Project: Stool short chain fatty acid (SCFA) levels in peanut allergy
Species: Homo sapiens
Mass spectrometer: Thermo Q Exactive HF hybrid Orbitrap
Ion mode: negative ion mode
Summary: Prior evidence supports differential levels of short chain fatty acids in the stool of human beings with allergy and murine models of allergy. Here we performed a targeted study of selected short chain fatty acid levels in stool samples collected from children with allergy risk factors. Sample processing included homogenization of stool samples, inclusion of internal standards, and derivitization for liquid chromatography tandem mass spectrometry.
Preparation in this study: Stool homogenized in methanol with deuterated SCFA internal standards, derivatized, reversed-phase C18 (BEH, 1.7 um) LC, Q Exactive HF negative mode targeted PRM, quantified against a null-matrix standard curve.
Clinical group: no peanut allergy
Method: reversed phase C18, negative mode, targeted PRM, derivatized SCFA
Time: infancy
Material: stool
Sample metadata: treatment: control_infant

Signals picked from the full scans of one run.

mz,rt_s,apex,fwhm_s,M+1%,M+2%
255.951,417,1.4e4,67,-,-
456.862,417,1.1e4,3,-,-
235.989,417,9.7e3,1,-,-
244.986,417,2.8e4,44,-,-
352.996,417,2.5e4,4,-,-
399.921,417,1.6e4,66,-,-
277.915,417,1.5e4,65,-,-
180.930,417,1.4e4,23,-,-
287.999,417,1.3e4,3,-,-
181.917,417,1.2e4,2,-,-
375.844,417,1.1e4,20,-,-
289.997,417,1.1e4,2,-,-
160.892,417,8.1e3,21,-,-
327.974,417,1.5e4,67,-,-
366.931,417,1.2e4,8,-,-
306.962,418,2.4e4,3,-,-
218.321,418,1.2e4,1,-,-
309.871,418,9.6e3,12,-,-
210.079,418,2.2e4,2,-,-
459.139,418,1.7e4,3,-,-
167.071,418,7.5e3,4,-,-
209.919,418,7.1e3,65,-,-
160.915,418,5.8e3,3,-,-
180.813,418,5.8e3,2,-,-
384.863,418,5.2e3,6,-,-
188.101,418,8.4e3,7,-,-
365.890,418,8.4e3,9,-,-
339.910,418,7.4e3,6,-,-
219.931,418,7.3e3,1,-,-
225.916,418,7.1e3,11,-,-
481.878,418,6.0e3,33,-,-
166.926,418,1.6e4,40,-,-
159.893,418,7.1e3,11,-,-
156.915,418,5.1e3,5,-,-
258.268,418,5.0e3,1,-,-
339.095,419,1.2e4,2,-,-
235.992,419,1.0e4,3,-,-
324.883,419,1.0e4,13,-,-
201.932,419,8.5e3,64,-,-
223.902,419,8.1e3,11,-,-
230.900,419,7.5e3,12,-,-
317.893,419,7.2e3,19,-,-
192.971,419,6.7e3,41,-,-
158.014,419,6.5e3,10,-,-
380.924,419,6.2e3,4,-,-
243.011,419,6.2e3,6,-,-
226.928,419,5.3e3,21,-,-
220.913,419,5.2e3,7,-,-
422.946,419,5.2e3,4,-,-
254.942,419,5.1e3,2,-,-
363.876,419,5.0e3,6,-,-
182.921,419,1.8e4,4,-,-
194.988,419,1.0e4,5,-,-
191.929,419,7.9e3,66,-,-
199.899,419,7.7e3,2,-,-
344.980,419,7.4e3,14,-,-
168.920,419,6.0e3,62,-,-
300.920,419,5.2e3,5,-,-
255.922,419,8.8e3,27,-,-
374.053,420,1.9e4,2,-,-
317.092,420,1.3e4,3,-,-
268.094,420,1.2e4,3,-,-
413.994,420,9.6e3,3,-,-
202.961,420,7.7e3,62,-,-
420.860,420,5.3e3,3,-,-
231.956,420,5.2e3,4,-,-
196.943,420,5.1e3,2,-,-
174.996,420,1.9e4,4,-,-
412.986,420,1.2e4,3,-,-
430.088,420,1.2e4,3,-,-
235.989,420,1.1e4,4,-,-
181.016,420,9.1e3,7,-,-
376.050,420,7.4e3,2,-,-
237.898,420,5.3e3,2,-,-
446.053,420,1.5e4,3,-,-
414.983,420,8.9e3,3,-,-
401.072,420,8.1e3,3,-,-
207.976,420,5.2e3,14,-,-
213.056,421,1.2e4,4,-,-
488.830,421,1.2e4,67,-,-
321.904,421,1.1e4,66,-,-
433.838,421,5.4e3,4,-,-
241.883,421,2.3e4,59,-,-
392.870,421,6.8e3,10,-,-
290.874,421,5.5e3,4,-,-
199.899,421,7.5e3,1,-,-
298.888,421,5.3e3,20,-,-
210.937,422,9.0e3,16,-,-
271.902,422,5.3e3,9,-,-
353.034,422,1.7e4,4,-,-
270.949,422,5.4e3,5,-,-
199.899,422,9.7e3,1,-,-
184.918,422,7.0e3,35,-,-
188.887,422,5.1e3,30,-,-
280.939,423,5.3e3,7,-,-
222.962,423,9.9e3,16,-,-
409.078,423,7.8e3,2,-,-
489.872,423,6.2e3,63,-,-
180.813,423,6.1e3,4,-,-
270.056,423,5.3e3,2,-,-
248.891,423,5.3e3,9,-,-
295.882,423,5.3e3,19,-,-
294.074,423,2.8e4,3,-,-
294.056,423,2.6e4,3,-,-
206.057,423,5.8e3,4,-,-
340.079,423,7.3e3,2,-,-
357.070,424,9.2e3,3,-,-
380.924,424,6.3e3,15,-,-
315.059,424,6.6e3,2,-,-
207.878,424,6.0e3,10,-,-
330.050,424,5.5e3,2,-,-
178.994,424,5.5e3,9,-,-
482.878,424,5.1e3,20,-,-
199.899,425,1.0e4,3,-,-
339.910,425,7.5e3,15,-,-
228.960,425,7.0e3,18,-,-
380.094,425,5.8e3,3,-,-
182.921,425,1.9e4,23,-,-
452.070,425,1.3e4,3,-,-
429.860,425,9.2e3,65,-,-
199.939,425,7.0e3,14,-,-
415.867,425,6.6e3,27,-,-
171.019,425,6.1e3,12,-,-
209.834,425,5.8e3,6,-,-
277.185,425,5.2e3,4,-,-
174.915,425,1.7e4,3,-,-
294.954,425,1.6e4,68,-,-
235.863,425,1.0e4,3,-,-
446.053,425,1.0e4,3,-,-
180.930,425,8.6e3,3,-,-
406.064,425,7.1e3,3,-,-
293.885,425,1.5e4,65,-,-
461.017,425,8.8e3,3,-,-
317.092,425,7.3e3,3,-,-
314.079,426,9.8e3,4,-,-
374.053,426,6.3e3,2,-,-
460.858,426,5.1e3,3,-,-
287.045,426,1.3e4,3,-,-
243.011,426,7.3e3,8,-,-
241.039,426,7.1e3,2,-,-
378.089,426,5.6e3,2,-,-
169.050,426,5.3e3,13,-,-
199.899,426,1.0e4,6,-,-
223.028,426,6.4e3,2,-,-
272.945,426,5.9e3,16,-,-
174.997,426,2.4e4,10,-,-
235.990,426,1.3e4,9,-,-
181.016,426,1.2e4,9,-,-
207.984,426,5.9e3,9,-,-
174.002,427,8.8e3,52,-,-
164.046,427,7.5e3,65,-,-
433.837,427,5.5e3,4,-,-
168.923,427,7.3e3,49,-,-
416.848,427,5.9e3,29,-,-
339.912,427,8.6e3,30,-,-
273.924,427,8.3e3,64,-,-
366.888,427,6.2e3,16,-,-
193.926,427,5.0e3,15,-,-
279.110,427,1.0e4,3,-,-
277.185,427,5.7e3,7,-,-
351.019,428,8.0e3,4,-,-
219.931,428,7.5e3,33,-,-
267.887,428,6.4e3,18,-,-
199.059,428,5.9e3,11,-,-
355.894,428,5.1e3,4,-,-
227.093,428,1.8e4,33,-,-
166.014,428,5.5e3,4,-,-
180.813,429,7.9e3,5,-,-
249.905,429,5.7e3,33,-,-
377.845,429,5.2e3,18,-,-
224.913,429,6.6e3,13,-,-
228.964,429,7.5e3,64,-,-
316.907,429,7.2e3,34,-,-
278.079,430,5.5e3,3,-,-
232.945,430,1.1e4,48,-,-
209.057,430,7.6e3,2,-,-
237.063,430,5.7e3,2,-,-
209.834,431,6.2e3,8,-,-
204.937,431,5.5e3,15,-,-
220.913,431,5.2e3,17,-,-
284.932,431,5.1e3,6,-,-
205.012,431,1.3e4,38,-,-
360.975,431,7.7e3,35,-,-
180.989,431,5.6e3,2,-,-
325.907,431,5.4e3,10,-,-
254.942,431,6.1e3,44,-,-
352.873,431,6.1e3,64,-,-
392.847,431,5.1e3,2,-,-
180.041,432,2.9e4,3,-,-
199.899,432,1.3e4,7,-,-
443.832,432,5.4e3,7,-,-
385.881,432,5.0e3,4,-,-
337.890,432,1.3e4,67,-,-
356.111,432,1.2e4,3,-,-
180.929,432,1.2e4,12,-,-
227.967,432,6.6e3,55,-,-
489.830,432,6.2e3,30,-,-
355.856,432,6.5e3,16,-,-
177.952,432,5.3e3,63,-,-
160.915,432,5.2e3,10,-,-
327.898,433,7.5e3,64,-,-
318.875,433,5.8e3,8,-,-
261.893,433,5.8e3,17,-,-
173.118,433,5.1e3,15,-,-
174.914,433,2.4e4,11,-,-
235.862,433,1.3e4,13,-,-
301.935,433,8.9e3,63,-,-
222.886,433,7.1e3,64,-,-
178.994,433,5.6e3,17,-,-
224.913,433,5.1e3,6,-,-
308.908,433,5.0e3,11,-,-
271.902,433,5.0e3,7,-,-
156.987,433,6.9e3,35,-,-
287.913,433,5.9e3,7,-,-
298.157,433,5.6e3,2,-,-
323.939,433,5.2e3,18,-,-
193.050,434,1.7e4,3,-,-
190.888,434,6.9e3,55,-,-
372.106,434,2.7e4,3,19,-
493.136,434,6.4e3,2,-,-
248.891,434,5.2e3,12,-,-
457.159,434,2.6e4,2,15,-
310.069,434,2.1e4,3,-,-
236.068,434,1.2e4,3,-,-
373.065,434,8.6e3,2,-,-
346.045,435,7.8e3,3,-,-
296.145,435,1.6e4,3,-,-
441.893,435,5.7e3,11,-,-
408.052,436,3.1e4,3,19,-
209.186,436,1.5e4,3,-,-
405.877,436,9.1e3,26,-,-
356.122,436,7.4e3,3,-,-
154.014,436,7.2e3,23,-,-
276.923,436,5.8e3,10,-,-
294.130,436,5.7e3,4,-,-
189.053,436,5.4e3,49,-,-
226.901,436,5.2e3,8,-,-
293.126,436,3.1e4,3,-,-
151.039,436,1.5e4,4,-,-
323.901,436,6.6e3,38,-,-
179.034,436,5.2e3,14,-,-
155.046,436,5.1e3,3,-,-
274.061,437,7.4e3,3,-,-
268.094,437,1.2e4,3,-,-
284.089,437,8.6e3,3,-,-
220.073,437,7.4e3,3,-,-
301.080,437,1.1e4,3,-,-
196.025,437,5.9e3,12,-,-
180.812,437,5.6e3,19,-,-
287.913,437,5.1e3,4,-,-
271.925,437,7.6e3,32,-,-
434.873,437,5.3e3,2,-,-
182.065,438,2.0e4,3,-,-
388.892,438,9.9e3,66,-,-
214.145,438,7.3e3,12,-,-
191.107,438,5.3e3,10,-,-
199.899,438,8.2e3,2,-,-
356.925,438,6.2e3,27,-,-
183.913,438,5.2e3,3,-,-
290.950,438,5.0e3,11,-,-
302.055,438,2.2e4,4,-,-
362.969,438,1.3e4,3,-,-
341.090,438,1.2e4,2,-,-
364.967,438,8.1e3,4,-,-
310.157,438,2.3e4,4,-,-
304.052,438,8.3e3,3,-,-
171.019,438,5.4e3,5,-,-
179.046,439,2.2e4,3,-,-
322.069,439,1.1e4,5,-,-
380.072,439,1.0e4,3,-,-
365.890,439,8.6e3,17,-,-
355.856,439,5.7e3,5,-,-
256.937,439,5.1e3,15,-,-
256.921,439,7.8e3,34,-,-
187.873,439,5.9e3,24,-,-
311.161,439,5.5e3,2,-,-
209.834,439,5.3e3,8,-,-
323.040,440,1.6e4,3,-,-
296.891,440,7.5e3,64,-,-
308.908,440,5.9e3,6,-,-
231.956,440,5.6e3,18,-,-
278.079,440,5.6e3,3,-,-
298.019,440,5.6e3,1,-,-
264.910,440,5.4e3,4,-,-
203.148,440,1.2e4,4,-,-
332.193,440,6.9e3,2,-,-
475.861,440,5.8e3,9,-,-
329.839,440,5.0e3,4,-,-
310.105,440,2.4e4,3,-,-
296.021,440,1.4e4,3,-,-
373.101,440,5.6e3,2,-,-
280.939,440,5.4e3,7,-,-
311.083,441,5.9e3,2,-,-
420.215,441,5.5e3,2,-,-
234.934,441,7.1e3,47,-,-
169.050,441,5.1e3,2,-,-
226.928,441,5.7e3,15,-,-
201.113,441,5.1e3,7,-,-
323.939,442,5.7e3,2,-,-
334.069,442,2.7e4,3,16,-
174.997,442,2.3e4,17,-,-
196.947,442,9.8e3,38,-,-
244.940,442,8.1e3,36,-,-
333.125,442,7.4e3,3,-,-
198.922,442,6.1e3,40,-,-
276.923,442,5.1e3,5,-,-
490.148,443,1.4e4,2,-,-
235.991,443,1.3e4,19,-,-
268.094,443,1.2e4,3,-,-
243.011,443,6.8e3,21,-,-
366.888,443,6.4e3,14,-,-
269.907,443,8.1e3,41,-,-
183.913,443,5.8e3,8,-,-
297.142,443,6.4e3,3,-,-
215.010,443,2.0e4,3,-,-
395.033,443,1.0e4,4,-,-
425.132,444,1.5e4,3,-,-
283.947,444,7.4e3,47,-,-
290.874,444,6.4e3,43,-,-
279.074,444,2.6e4,3,15,-
364.133,444,2.4e4,3,-,-
334.119,444,1.8e4,3,-,-
410.138,444,1.5e4,3,-,-
393.036,444,1.4e4,4,-,-
182.921,444,1.3e4,14,-,-
340.023,444,1.2e4,3,-,-
181.016,444,1.2e4,19,-,-
207.984,444,6.0e3,16,-,-
420.860,444,5.4e3,15,-,-
158.015,444,5.0e3,18,-,-
269.045,444,7.3e3,3,-,-
166.014,444,5.2e3,2,-,-
432.120,444,5.2e3,3,-,-
327.059,445,1.5e4,3,-,-
321.943,445,8.6e3,41,-,-
280.939,445,5.6e3,14,-,-
214.949,445,5.0e3,10,-,-
264.063,445,3.1e4,3,-,-
300.040,445,5.6e3,2,-,-
468.898,445,5.2e3,4,-,-
266.079,446,1.4e4,3,-,-
424.819,446,9.0e3,64,-,-
372.105,446,7.8e3,2,-,-
293.126,446,6.2e3,3,-,-
204.937,446,6.0e3,33,-,-
318.875,446,5.1e3,4,-,-
354.896,446,5.7e3,7,-,-
160.841,446,6.1e3,29,-,-
201.906,446,5.2e3,14,-,-
217.865,446,2.1e4,64,-,-
199.899,446,9.2e3,6,-,-
265.851,447,9.8e3,20,-,-
421.843,447,5.0e3,9,-,-
211.055,447,5.5e3,2,-,-
472.137,447,1.5e4,3,28,-
178.025,448,2.0e4,3,-,-
199.899,448,1.0e4,2,-,-
274.961,448,8.3e3,38,-,-
259.910,448,1.6e4,67,-,-
167.071,448,5.1e3,2,-,-
325.098,448,2.6e4,3,-,-
170.870,448,6.5e3,17,-,-
224.913,448,5.2e3,9,-,-
193.932,449,5.9e3,46,-,-
388.094,449,5.9e3,2,-,-
158.014,449,5.8e3,14,-,-
301.919,449,2.1e4,67,-,-
323.137,449,1.1e4,2,-,-
237.925,449,8.3e3,63,-,-
169.050,449,5.4e3,20,-,-
276.923,449,5.2e3,4,-,-
328.061,449,7.4e3,2,-,-
363.876,449,5.7e3,11,-,-
199.939,449,5.7e3,25,-,-
389.180,449,9.6e3,17,-,-
320.089,449,9.0e3,2,-,-
430.862,449,7.6e3,65,-,-
272.945,449,5.6e3,13,-,-
344.980,450,5.8e3,24,-,-
199.899,450,9.4e3,2,-,-
166.014,450,5.6e3,4,-,-
345.865,450,5.1e3,37,-,-
215.868,450,3.2e4,63,-,-
387.877,450,5.2e3,8,-,-
160.841,450,5.0e3,10,-,-
174.915,451,2.2e4,1,-,-
235.863,451,1.1e4,2,-,-
180.930,451,9.9e3,2,-,-
322.196,451,8.1e3,15,-,-
249.919,451,7.6e3,37,-,-
154.014,451,6.6e3,13,-,-
187.873,451,6.2e3,36,-,-
343.894,451,5.8e3,43,-,-
280.058,451,5.8e3,4,-,-
342.825,451,5.4e3,3,-,-
156.895,451,6.9e3,37,-,-
267.887,451,6.0e3,7,-,-
174.997,451,2.3e4,2,-,-
199.899,451,8.3e3,2,-,-
354.071,451,7.1e3,3,-,-
